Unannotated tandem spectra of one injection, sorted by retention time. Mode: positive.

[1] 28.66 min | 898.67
429.227	350
450.487	366
451.303	329
475.304	461
503.000	332
508.041	397
510.006	489
535.284	318
548.080	603
556.412	318
639.191	665
842.426	361
862.465	665
879.296	999

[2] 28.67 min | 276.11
190.159	70
217.008	118
230.146	94
231.119	72
232.014	135
233.169	80
234.053	120
243.960	71
246.101	85
248.105	115
257.232	81
258.092	578
259.081	130
276.112	999

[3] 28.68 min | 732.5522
341.172	136
346.334	153
370.278	334
382.179	170
414.465	138
565.381	218
570.096	367
609.158	264
620.235	386
630.577	154
633.146	198
714.219	999
714.827	161
716.084	229

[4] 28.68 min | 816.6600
355.167	238
371.114	254
410.480	207
430.224	189
450.331	351
458.128	263
726.513	403
730.304	311
758.477	999
770.571	201
774.236	905
775.475	204
798.587	276
800.354	186

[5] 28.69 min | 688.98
384.291	381
450.182	362
527.308	555
543.323	447
561.978	321
604.430	441
628.531	367
635.316	630
644.724	324
645.478	518
660.971	322
670.385	999
671.083	351
671.613	572

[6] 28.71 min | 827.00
336.327	335
339.209	338
437.420	247
472.198	174
507.128	164
525.044	184
595.083	216
635.596	188
652.174	201
780.377	348
794.582	278
798.573	313
808.735	689
827.011	999

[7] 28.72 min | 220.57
161.157	161
162.109	175
163.081	171
174.110	131
175.163	169
176.060	161
176.990	300
178.085	338
179.014	254
192.015	229
193.117	179
202.070	879
202.997	999
204.057	545

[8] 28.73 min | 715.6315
383.442	281
405.151	198
424.408	195
429.353	302
517.173	187
569.302	210
595.427	847
603.539	278
647.155	200
656.823	359
657.471	374
679.070	200
697.180	999
697.870	630

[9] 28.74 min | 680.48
341.412	206
348.075	211
410.155	223
507.290	266
541.620	216
579.362	266
598.479	229
608.417	420
609.453	258
635.501	538
653.447	273
661.869	608
662.619	999
663.468	324

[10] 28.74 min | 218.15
125.945	180
136.023	133
161.054	188
162.138	193
174.146	147
175.091	252
175.994	508
177.163	281
189.056	135
190.091	415
200.094	999
201.252	338
203.043	359
209.199	173

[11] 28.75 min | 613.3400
409.068	220
445.237	200
455.313	146
525.349	238
539.990	182
555.049	208
557.254	200
558.067	157
567.364	416
568.283	217
569.314	459
585.419	622
595.155	999
596.121	559

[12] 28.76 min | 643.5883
339.188	193
440.225	275
479.058	216
489.249	235
575.207	343
585.180	184
596.615	178
597.498	182
599.300	255
599.985	228
616.151	277
625.173	999
625.902	169
626.536	511

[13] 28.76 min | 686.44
356.268	378
447.013	379
544.355	518
557.110	517
569.547	442
622.726	745
624.595	447
626.289	770
639.107	617
641.386	445
642.305	312
643.273	347
667.570	410
668.388	999

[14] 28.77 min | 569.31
311.366	327
441.266	387
468.163	254
501.247	213
509.166	256
523.060	236
523.764	214
525.188	999
526.518	228
532.855	230
541.312	215
550.342	302
551.177	650
552.360	789

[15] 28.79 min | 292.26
219.224	999
232.019	64
233.066	50
246.096	84
247.027	187
248.119	75
248.939	93
250.205	101
250.978	63
264.165	150
265.162	69
274.137	587
275.114	261
277.052	50

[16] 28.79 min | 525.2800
355.153	110
438.213	119
456.917	112
463.533	99
469.292	101
478.748	99
480.247	241
481.239	566
482.245	219
489.130	190
497.154	273
498.194	172
507.219	999
508.280	378

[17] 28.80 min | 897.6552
421.389	519
437.449	465
461.919	500
473.410	449
522.905	478
525.314	554
555.785	395
625.000	440
643.370	441
664.289	752
687.160	470
712.230	343
741.589	863
878.841	999

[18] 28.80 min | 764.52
339.345	439
365.328	443
438.063	261
524.870	259
553.524	444
594.139	237
662.180	296
696.229	235
703.542	306
704.778	285
718.021	241
720.324	497
746.452	999
747.642	394

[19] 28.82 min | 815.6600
388.811	114
395.161	106
441.010	115
483.918	119
533.408	236
570.480	128
669.334	146
693.460	182
725.350	140
757.416	999
773.204	110
779.252	303
797.383	223
798.117	163

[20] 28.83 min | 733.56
294.074	257
397.138	311
501.330	333
536.264	389
556.332	277
641.422	458
665.562	317
686.817	355
688.030	449
689.338	650
697.266	958
698.233	258
705.565	316
715.318	999

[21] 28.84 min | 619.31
499.372	999
500.397	180
539.432	41
575.198	54
601.320	142
602.184	49
602.819	46

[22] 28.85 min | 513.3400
331.211	175
441.261	304
451.207	184
453.132	125
455.189	175
467.096	356
468.254	269
469.328	469
470.143	241
470.940	149
481.180	138
485.322	230
495.262	999
496.299	681

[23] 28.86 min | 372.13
226.047	176
286.965	108
312.177	91
326.103	155
327.276	173
328.106	114
329.151	98
330.226	83
343.229	98
344.174	134
345.290	81
353.191	315
354.174	999
355.142	261

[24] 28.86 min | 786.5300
384.106	61
386.301	90
424.748	71
655.125	97
662.273	108
663.420	999
673.274	82
684.554	112
726.207	98
728.541	78
742.281	53
749.973	87
756.437	55
768.409	185

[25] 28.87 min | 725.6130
255.074	86
397.113	109
431.023	999
437.067	103
445.273	90
449.055	85
519.376	105
536.198	82
585.160	87
597.421	164
679.189	116
682.708	86
707.256	300
708.083	171

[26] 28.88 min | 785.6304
319.068	232
389.142	268
398.986	248
454.286	425
495.714	268
683.136	593
700.220	187
717.293	231
739.177	247
743.255	994
744.831	210
747.247	280
757.825	255
767.436	999

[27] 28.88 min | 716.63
390.150	262
488.142	284
495.257	224
553.361	410
556.299	184
571.339	216
596.481	214
626.226	234
658.415	276
670.426	199
671.292	270
673.346	180
698.323	999
699.254	674

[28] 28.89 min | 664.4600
551.251	112
552.201	374
607.149	287
608.311	999
618.261	40
620.408	69
621.296	53
646.269	115

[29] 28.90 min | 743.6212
377.208	275
391.270	300
477.218	368
484.240	339
518.266	366
540.428	493
581.599	310
602.472	299
615.412	326
634.530	652
699.576	713
708.218	370
714.241	377
725.502	999

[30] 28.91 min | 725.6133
334.414	327
352.231	149
431.103	696
432.182	999
440.095	178
443.384	183
449.025	196
560.772	202
569.068	207
599.205	260
682.272	655
684.134	369
708.110	351
708.640	188

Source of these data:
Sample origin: Ircinia campana
Acquired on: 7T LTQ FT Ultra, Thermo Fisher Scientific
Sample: treatment: inhalant reef water; material: seawater dissolved organic matter extract; setting: near-shore hard bottom reef; method: reverse phase LC, positive ESI, FT-ICR
Data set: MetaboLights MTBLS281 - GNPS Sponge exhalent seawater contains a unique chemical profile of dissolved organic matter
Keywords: Coral reef sea water
